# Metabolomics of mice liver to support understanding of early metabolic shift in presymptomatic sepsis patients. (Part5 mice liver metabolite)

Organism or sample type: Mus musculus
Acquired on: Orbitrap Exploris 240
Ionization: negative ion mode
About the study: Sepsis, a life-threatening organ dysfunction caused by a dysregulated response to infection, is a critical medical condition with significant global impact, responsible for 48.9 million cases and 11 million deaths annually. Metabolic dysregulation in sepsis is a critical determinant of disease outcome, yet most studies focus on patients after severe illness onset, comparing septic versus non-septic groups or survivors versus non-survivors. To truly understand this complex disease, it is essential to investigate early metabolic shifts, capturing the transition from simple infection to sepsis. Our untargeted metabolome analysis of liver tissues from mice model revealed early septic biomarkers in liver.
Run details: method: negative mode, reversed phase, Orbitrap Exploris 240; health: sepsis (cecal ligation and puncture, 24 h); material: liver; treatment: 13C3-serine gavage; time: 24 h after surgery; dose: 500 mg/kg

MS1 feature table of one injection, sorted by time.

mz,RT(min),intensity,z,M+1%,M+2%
347.832,0.05,8.5e4,-,-,-
102.949,0.08,4.0e5,-,-,-
167.928,0.08,3.7e5,-,-,-
133.907,0.08,9.8e4,-,-,-
234.924,0.08,7.0e4,-,-,-
143.884,0.08,5.3e4,-,-,-
169.925,0.09,1.2e5,-,-,-
143.935,0.10,1.4e5,-,-,-
656.715,0.11,2.4e5,1,31,12
334.824,0.11,7.4e4,-,-,-
219.952,0.11,6.3e4,-,-,-
306.829,0.11,5.8e4,-,-,-
181.977,0.11,5.7e4,-,-,-
98.907,0.12,2.5e5,-,-,-
348.859,0.12,2.3e5,-,-,-
511.793,0.12,2.2e5,1,25,-
465.787,0.12,1.9e5,-,-,-
232.931,0.12,8.6e4,-,-,-
148.919,0.14,5.8e4,-,-,-
136.910,0.15,2.9e5,-,-,-
308.864,0.15,2.6e5,-,-,-
144.943,0.15,2.0e5,-,-,-
100.905,0.15,1.4e5,-,-,-
494.790,0.15,1.3e5,1,28,-
482.790,0.15,1.2e5,1,25,54
349.868,0.15,1.1e5,-,-,-
188.933,0.15,1.1e5,-,-,-
554.720,0.15,1.1e5,1,23,-
453.786,0.15,9.6e4,-,-,-
362.875,0.15,8.8e4,-,-,-
207.919,0.15,8.4e4,-,-,-
408.788,0.15,8.1e4,-,-,-
280.869,0.15,7.7e4,-,-,-
189.932,0.15,7.1e4,-,-,-
292.869,0.15,5.8e4,-,-,-
340.854,0.15,5.8e4,-,-,-
100.953,0.15,5.7e4,-,-,-
322.879,0.15,5.4e4,-,-,-
147.939,0.15,5.1e4,-,-,-
274.859,0.16,9.4e4,-,-,-
145.941,0.16,9.0e4,-,-,-
611.718,0.16,8.1e4,-,-,-
330.887,0.16,8.0e4,-,-,-
262.858,0.16,6.8e4,-,-,-
466.792,0.16,6.8e4,-,-,-
100.904,0.16,6.3e4,-,-,-
334.880,0.16,6.3e4,-,-,-
654.720,0.16,6.1e4,-,-,-
498.785,0.16,6.0e4,-,-,-
188.941,0.16,5.5e4,-,-,-
321.872,0.16,5.1e4,-,-,-
307.856,0.17,2.3e5,-,-,-
126.881,0.17,1.3e5,-,-,-
334.864,0.17,8.4e4,-,-,-
121.913,0.17,8.0e4,-,-,-
163.929,0.17,7.1e4,-,-,-
184.957,0.17,7.0e4,-,-,-
153.900,0.17,6.1e4,-,-,-
346.865,0.17,5.5e4,-,-,-
180.900,0.18,3.9e5,-,-,-
326.830,0.18,2.6e5,1,11,37
182.897,0.18,1.4e5,-,-,-
172.868,0.18,1.2e5,-,-,-
138.907,0.18,9.1e4,-,-,-
298.835,0.18,9.1e4,-,-,-
335.862,0.18,8.3e4,-,-,-
159.887,0.18,7.3e4,-,-,-
556.720,0.18,6.9e4,-,-,-
197.890,0.18,6.8e4,-,-,-
252.830,0.18,6.3e4,-,-,-
203.906,0.18,5.9e4,-,-,-
316.801,0.18,5.2e4,-,-,-
199.936,0.21,6.2e4,-,-,-
416.797,0.23,8.7e4,1,21,-
344.866,0.24,2.0e5,-,-,-
234.761,0.24,1.6e5,-,-,-
178.880,0.24,8.9e4,-,-,-
138.860,0.24,7.7e4,-,-,-
255.770,0.24,5.5e4,-,-,-
232.764,0.25,2.3e5,-,-,-
230.766,0.25,1.3e5,-,-,-
461.795,0.25,1.2e5,-,-,-
210.884,0.25,7.2e4,-,-,-
236.759,0.25,6.6e4,-,-,-
112.986,0.27,4.0e5,-,-,-
159.869,0.27,1.4e5,-,-,-
200.933,0.29,8.2e4,-,-,-
154.947,0.30,1.4e5,-,-,-
196.941,0.32,1.1e5,-,-,-
334.838,0.33,1.1e5,-,-,-
170.941,0.34,2.9e5,-,-,-
197.940,0.34,9.1e4,-,-,-
212.882,0.34,5.3e4,-,-,-
123.902,0.36,1.7e5,-,-,-
133.907,0.45,1.1e5,-,-,-
315.864,0.45,1.0e5,-,-,-
169.907,0.55,8.4e4,-,-,-
199.899,0.56,2.1e5,-,-,-
129.936,0.56,1.4e5,-,-,-
91.912,0.56,1.0e5,-,-,-
